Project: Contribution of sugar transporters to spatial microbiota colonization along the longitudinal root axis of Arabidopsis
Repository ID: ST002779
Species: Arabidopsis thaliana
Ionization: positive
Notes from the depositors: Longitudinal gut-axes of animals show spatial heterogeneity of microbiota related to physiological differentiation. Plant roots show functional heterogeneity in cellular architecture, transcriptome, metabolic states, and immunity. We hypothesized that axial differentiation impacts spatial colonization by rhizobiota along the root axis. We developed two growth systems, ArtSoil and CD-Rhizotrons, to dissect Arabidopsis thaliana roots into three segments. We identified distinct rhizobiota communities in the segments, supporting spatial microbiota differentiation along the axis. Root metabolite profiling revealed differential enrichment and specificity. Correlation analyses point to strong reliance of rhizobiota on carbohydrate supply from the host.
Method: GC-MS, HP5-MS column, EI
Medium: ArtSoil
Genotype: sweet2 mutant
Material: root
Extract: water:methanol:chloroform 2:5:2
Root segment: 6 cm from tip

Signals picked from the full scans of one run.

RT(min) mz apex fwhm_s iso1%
6.76 71.1 4.9e3 2 -
6.77 85.1 2.8e3 3 -
6.77 155.0 2.5e3 2 -
6.82 145.0 1.6e3 1 -
6.85 221.1 3.4e3 2 -
6.85 156.0 1.9e3 2 -
6.85 225.0 7.4e3 1 23
6.85 240.0 7.3e3 1 18
6.85 332.1 4.8e3 1 31
6.85 278.1 3.7e3 1 31
6.85 88.0 3.4e3 2 -
6.85 103.0 7.3e3 2 -
6.85 155.0 7.2e3 2 -
6.85 205.0 3.5e3 1 -
6.85 176.1 3.2e3 2 -
6.85 104.0 2.4e3 2 -
6.86 105.0 5.6e3 2 -
6.86 204.1 5.5e3 1 -
6.86 101.0 3.9e3 2 -
6.86 96.1 1.3e4 2 -
6.86 124.1 1.1e4 1 17
6.86 81.1 9.6e3 2 -
6.86 67.0 9.3e3 2 -
6.86 95.1 8.8e3 2 -
6.86 123.1 7.9e3 1 -
6.86 94.1 7.4e3 2 -
6.86 80.1 6.6e3 2 -
6.86 68.0 5.0e3 1 -
6.86 112.1 5.0e3 2 -
6.86 70.1 4.3e3 2 -
6.86 93.0 4.2e3 2 -
6.86 108.1 4.1e3 2 -
6.86 121.1 3.5e3 1 -
6.86 114.0 2.8e3 1 -
6.86 65.0 2.6e3 1 -
6.86 113.0 2.5e3 2 -
6.86 109.0 2.4e3 2 -
6.87 122.1 1.2e4 1 -
6.87 138.1 8.3e3 2 -
6.87 141.1 7.4e3 1 -
6.87 111.1 4.5e3 2 -
6.87 140.1 3.4e3 1 -
6.87 100.0 2.5e3 2 -
6.91 207.0 5.1e3 2 -
6.91 265.0 3.8e3 2 29
6.91 248.9 2.1e3 2 -
6.91 325.1 9.1e3 1 29
6.91 193.0 2.4e3 1 20
6.91 191.0 2.0e3 2 -
6.92 129.0 4.0e3 2 -
6.92 228.0 1.1e4 1 17
6.93 136.0 2.6e3 3 18
6.93 96.1 1.3e4 1 -
6.93 124.1 1.1e4 1 15
6.93 122.1 9.4e3 1 -
6.93 138.1 8.8e3 1 -
6.93 141.1 7.9e3 1 -
6.93 123.1 7.5e3 1 -
6.93 94.1 7.2e3 1 -
6.93 98.1 5.6e3 1 -
6.93 111.1 5.3e3 1 -
6.93 68.0 5.1e3 2 -
6.93 93.0 4.7e3 2 -
6.93 112.1 4.6e3 2 -
6.93 105.0 3.8e3 2 -
6.93 121.0 3.2e3 1 -
6.93 140.1 3.2e3 2 -
6.93 65.0 2.4e3 1 -
6.93 126.0 1.5e4 2 -
6.93 82.1 1.4e4 1 -
6.93 81.1 9.4e3 2 -
6.93 95.1 8.8e3 1 -
6.93 67.1 8.8e3 2 -
6.93 80.0 6.9e3 2 -
6.93 108.0 4.6e3 2 -
6.93 70.0 4.3e3 2 -
6.93 101.0 3.0e3 2 -
6.96 115.0 2.6e3 5 -
6.96 168.0 1.7e3 3 -
6.97 251.0 1.1e4 2 -
6.97 113.1 8.0e3 2 -
6.98 114.0 3.5e3 2 -
6.98 182.0 2.4e3 3 -
6.98 171.1 8.2e3 2 13
6.98 210.0 8.2e3 2 -
6.98 212.1 6.6e3 2 -
6.98 109.0 4.8e3 2 -
6.98 195.0 3.0e3 2 -
6.98 99.0 2.8e3 3 -
6.98 120.0 2.1e3 3 -
6.98 161.0 2.0e3 2 -
6.98 213.0 1.8e3 1 -
6.98 68.0 7.7e3 2 -
6.98 143.0 4.8e3 2 -
6.98 185.0 3.4e3 3 -
6.98 252.0 2.7e3 3 -
6.98 112.1 2.6e3 2 -
6.98 196.0 1.7e3 2 -
6.98 206.0 1.7e3 2 -
6.98 167.0 1.6e3 2 -
6.99 220.0 3.6e3 2 -
6.99 156.0 3.2e3 2 -
6.99 102.0 2.8e3 3 -
7.00 190.0 5.8e3 1 -
7.00 219.0 3.9e3 1 -
7.00 175.0 2.2e3 2 22
7.00 191.0 2.0e3 3 -
7.00 145.0 1.9e3 2 -
7.00 173.0 2.2e3 1 -
7.00 189.0 1.6e3 1 -
7.03 125.0 6.9e3 1 -
7.03 169.0 4.7e3 1 -
7.03 221.0 1.9e3 2 25
7.03 225.0 3.1e3 2 -
7.03 205.0 1.8e3 2 -
7.06 150.0 6.8e3 2 -
7.06 135.9 2.8e3 2 -
7.06 122.0 2.2e3 2 -
7.06 91.9 1.8e3 1 -
7.07 151.0 2.0e3 2 -
7.12 85.1 1.1e4 2 -
7.12 113.0 8.7e3 2 -
7.12 165.0 6.5e3 2 18
7.12 84.0 4.4e3 2 -
7.12 99.1 1.1e4 2 -
7.12 189.1 9.6e3 1 -
7.12 114.0 8.6e3 2 -
7.12 151.0 8.0e3 2 -
7.12 129.0 5.8e3 2 -
7.12 127.9 2.5e3 2 -
7.12 137.0 2.5e3 2 -
7.13 143.0 5.2e3 4 -
7.14 177.0 4.5e3 2 -
7.14 81.0 1.1e4 1 13
7.15 111.0 7.5e3 1 -
7.15 109.0 1.9e3 2 -
7.15 153.9 1.9e3 2 -
7.15 339.0 1.7e3 2 -
7.15 250.9 1.6e3 1 -
7.15 112.0 2.8e3 2 -
7.15 231.0 2.1e3 1 23
7.16 113.0 6.7e3 2 -
7.16 216.1 1.8e3 1 -
7.16 142.0 1.4e4 2 -
7.16 98.0 2.8e3 2 -
7.19 145.0 1.7e3 2 -
7.20 101.0 8.5e3 2 -
7.20 116.0 5.2e3 2 -
7.20 173.1 4.2e3 1 -
7.20 99.0 3.5e3 2 -
7.20 160.0 2.7e3 2 -
7.20 129.0 5.8e3 2 -
7.20 111.0 2.8e3 2 -
7.26 86.1 8.8e3 2 -
7.27 165.0 1.8e3 2 -
7.28 355.0 6.3e3 1 32
7.28 152.0 4.4e3 2 18
7.28 266.9 4.1e3 1 25
7.28 167.0 1.7e3 2 17
7.32 85.1 6.5e3 2 -
7.32 71.1 9.3e3 2 -
7.32 99.1 2.4e3 2 -
7.33 191.0 2.2e3 2 -
7.36 201.0 2.4e3 2 18
7.38 129.0 2.6e3 2 -
7.38 117.0 9.5e3 2 -
7.38 132.0 4.1e3 2 -
7.38 143.0 2.0e3 2 -
7.38 145.0 1.6e3 2 -
7.39 152.0 1.8e3 2 -
7.40 128.0 2.9e3 2 -
7.42 355.0 3.3e3 1 -
7.42 267.0 2.9e3 2 -
7.42 115.0 2.8e3 2 -
7.42 159.0 2.6e3 1 -
7.43 231.0 1.7e3 2 25
7.43 216.1 7.6e3 1 23
7.43 179.0 1.8e3 3 -
7.43 188.0 8.2e3 1 21
7.43 114.1 3.6e3 1 -
7.44 146.1 3.9e3 1 -
7.44 102.0 1.7e3 2 -
7.46 165.0 8.9e3 1 20
7.46 106.0 4.6e3 2 -
7.46 195.0 3.4e3 2 -
7.46 82.4 2.3e3 2 -
7.46 178.0 1.9e3 2 -
7.50 89.0 3.0e3 2 -
7.50 189.0 2.7e3 2 23
7.51 70.1 8.1e3 3 -
7.51 265.0 1.2e4 1 29
7.51 207.0 1.2e4 2 24
7.51 248.9 7.0e3 1 -
7.51 86.1 6.7e3 2 -
7.51 251.0 3.2e3 1 23
7.51 192.9 2.1e3 1 -
7.51 353.0 1.6e3 2 32
7.52 191.0 3.8e3 2 -
7.52 249.9 2.2e3 2 -
7.52 205.0 1.7e3 2 -
7.52 373.0 1.6e3 1 23
7.52 187.1 4.9e3 1 -
7.54 117.0 4.2e3 3 -
7.55 97.1 4.8e3 2 -
7.55 68.1 3.3e3 2 -
7.55 109.0 3.1e3 2 -
7.55 124.1 2.6e3 2 -
7.55 82.0 2.2e3 2 -
7.55 137.0 1.9e3 2 -
7.55 98.1 4.6e3 2 -
7.55 135.0 4.6e3 2 -
7.55 195.0 3.8e3 1 21
7.55 89.0 2.7e3 2 -
7.56 163.0 1.2e4 1 16
7.56 133.0 9.5e3 1 -
7.56 256.0 6.4e3 2 28
7.56 211.0 6.1e3 2 25
7.56 119.0 1.9e3 2 -
7.58 166.0 2.1e3 2 -
7.59 151.0 3.7e3 2 -
7.63 241.0 2.0e3 2 14
7.63 185.0 1.7e3 2 -
7.66 266.9 1.6e3 2 -
7.67 87.0 2.8e3 2 -
7.67 86.0 1.4e4 1 -
7.67 146.1 1.4e4 1 -
7.67 119.1 1.3e4 1 16
7.67 104.0 9.4e3 1 -
7.67 99.0 7.7e3 2 -
7.67 100.0 7.3e3 2 -
7.67 101.0 6.3e3 1 -
7.67 105.0 4.8e3 2 -
7.67 116.0 4.8e3 2 -
7.67 88.1 3.7e3 2 -
7.67 61.0 3.6e3 2 -
7.67 176.0 3.6e3 2 -
7.67 189.0 3.2e3 1 -
7.67 115.0 2.6e3 2 -
7.67 190.0 2.1e3 1 -
7.67 172.0 2.1e3 1 -
7.67 173.0 2.0e3 1 -
7.67 204.0 2.0e3 1 -
7.67 188.0 1.7e3 2 -
7.67 191.1 1.5e4 1 18
7.67 72.1 1.1e4 2 -
7.67 171.1 6.3e3 1 -
7.67 162.0 5.9e3 1 -
7.67 143.0 1.5e3 3 -
7.68 211.0 1.2e4 2 15
7.68 253.0 5.5e3 1 23
7.69 225.0 2.3e3 1 20
7.69 226.9 1.7e3 1 23
7.71 216.0 3.2e3 2 -
7.71 188.0 3.0e3 1 -
7.71 172.0 1.6e3 2 -
7.73 68.0 2.1e3 2 -
7.73 113.1 1.4e4 2 12
7.73 112.1 1.2e4 1 -
7.73 139.0 7.7e3 2 -
7.73 83.1 7.1e3 2 -
7.73 140.1 5.2e3 2 -
7.73 97.0 4.7e3 2 -
7.73 67.0 2.7e3 4 -
7.73 82.1 2.3e3 2 -
7.73 111.1 1.6e3 2 -
7.73 141.1 7.0e3 2 -
7.76 89.0 2.6e3 2 -
7.78 201.1 1.8e3 1 -
7.78 145.0 1.6e3 2 -
7.80 99.0 3.1e3 2 -
7.80 112.1 9.3e3 2 -
7.80 181.0 6.6e3 2 11
7.80 82.0 2.0e3 2 -
7.81 169.0 4.2e3 1 21
7.86 85.1 8.0e3 2 -
7.86 216.1 2.2e3 1 -
7.86 89.0 2.0e3 2 -
7.89 98.1 3.7e3 2 -
7.89 99.1 3.0e3 2 -
7.89 71.1 1.1e4 2 -
7.89 112.1 3.9e3 2 -
7.89 113.1 3.4e3 2 -
7.91 95.0 2.0e3 4 -
7.92 109.0 1.7e3 2 -
7.92 285.1 1.1e4 1 18
7.92 72.1 1.0e4 2 -
7.92 118.0 5.9e3 2 -
7.92 91.0 4.7e3 2 -
7.92 116.0 4.6e3 2 -
7.92 108.0 3.7e3 1 -
7.92 63.0 3.3e3 2 -
7.92 86.0 2.6e3 2 -
7.92 88.0 2.4e3 2 -
7.92 198.0 2.1e3 1 -
7.92 60.9 2.1e3 2 -
7.92 195.0 1.9e3 2 -
7.92 121.0 1.9e3 1 14
7.92 200.0 1.8e3 1 24
7.92 119.9 1.7e3 1 -
7.92 143.0 3.6e3 1 -
7.92 232.0 1.7e3 1 -
7.93 117.0 1.1e4 2 -
7.93 132.0 5.9e3 2 -
7.93 83.0 4.3e3 1 -
7.93 173.0 1.6e3 1 -
7.93 215.1 8.6e3 1 18
7.93 145.0 1.6e3 2 -
7.96 265.0 2.0e3 2 -
7.96 369.1 8.0e3 1 38
7.97 156.0 7.0e3 2 17
7.98 99.1 3.1e3 1 -
7.98 71.1 1.3e4 1 -
7.98 85.1 9.0e3 2 -
7.98 70.0 5.3e3 2 -
7.98 141.1 3.8e3 2 -
7.98 140.1 2.2e3 2 -
7.98 84.1 1.9e3 2 -
7.98 112.1 1.9e3 1 -
7.99 100.0 3.3e3 2 -
7.99 101.0 1.8e3 2 -
7.99 218.1 1.3e4 1 26
8.03 169.0 1.1e4 2 -
8.03 193.1 5.2e3 2 21
8.03 170.0 2.8e3 1 -
8.04 133.0 9.0e3 2 -
8.04 105.0 4.7e3 2 -
8.04 128.0 2.5e3 2 -
8.04 87.0 2.5e3 3 -
8.05 146.0 2.0e3 3 -
8.07 169.0 1.3e4 1 13
8.08 98.0 2.1e3 3 -
8.09 217.0 1.8e3 2 -
8.09 225.0 5.3e3 2 -
8.09 197.0 2.1e3 2 16
8.10 243.0 1.1e4 2 20
8.10 135.0 7.9e3 2 -
8.10 180.9 6.5e3 1 16
8.10 226.0 5.3e3 1 -
8.10 195.0 5.3e3 2 22
8.10 115.0 3.7e3 2 -
8.10 136.9 3.6e3 1 18
8.10 182.9 2.6e3 2 -
8.10 119.0 2.6e3 2 -
8.10 178.9 1.7e3 1 22
8.10 120.9 1.7e3 1 -
8.12 111.0 2.0e3 2 -
8.14 180.0 5.4e3 1 -
8.15 110.0 4.7e3 2 -
8.15 379.1 3.5e3 1 18
8.15 322.0 2.0e3 1 24
8.16 207.0 9.1e3 2 19
8.16 248.9 4.0e3 1 -
8.16 265.0 6.3e3 1 29
8.16 267.0 1.9e3 2 28
8.16 150.0 1.9e3 2 -
8.17 74.0 7.3e3 2 -
8.17 87.0 4.0e3 2 -
8.17 114.0 1.8e3 2 -
8.17 205.0 1.7e3 2 24
8.17 146.1 7.2e3 1 -
8.17 132.0 3.7e3 2 -
8.17 204.0 3.0e3 2 -
8.17 156.9 1.7e3 2 -
8.17 99.0 1.2e4 2 -
8.17 100.0 5.1e3 2 -
8.17 186.0 4.0e3 2 21
8.17 155.0 2.0e3 2 -
8.19 174.1 1.1e4 1 -
8.20 209.0 1.9e3 2 23
8.21 96.0 2.1e3 2 -
8.22 221.0 1.9e3 1 17
8.25 144.0 1.6e3 2 -
8.26 248.0 3.5e3 2 25
8.27 180.1 1.0e4 2 -
8.27 101.0 8.3e3 2 -
8.27 191.1 5.8e3 2 20
8.27 106.0 5.7e3 2 -
8.27 61.0 2.1e3 2 -
8.28 103.0 1.1e4 2 15
8.28 100.1 5.9e3 2 -
8.28 88.0 3.7e3 2 -
8.28 89.0 3.5e3 2 -
8.28 145.0 3.0e3 2 -
8.28 95.0 2.5e3 2 -
8.28 205.0 2.3e3 1 23
8.28 235.1 1.5e3 2 -
8.28 102.0 1.6e3 3 -
8.28 66.9 2.1e3 8 -
8.32 194.0 4.9e3 1 -
8.32 136.0 4.2e3 2 -
8.32 228.0 3.7e3 2 -
8.32 98.0 2.1e3 4 -
8.32 112.1 2.0e3 3 -
8.32 136.9 1.5e3 2 18
8.33 336.0 1.5e4 1 19
8.33 241.0 6.6e3 1 -
8.33 211.0 3.8e3 2 14
8.33 225.0 2.5e3 1 -
8.33 243.1 2.3e3 1 -
8.33 229.0 1.6e3 1 -
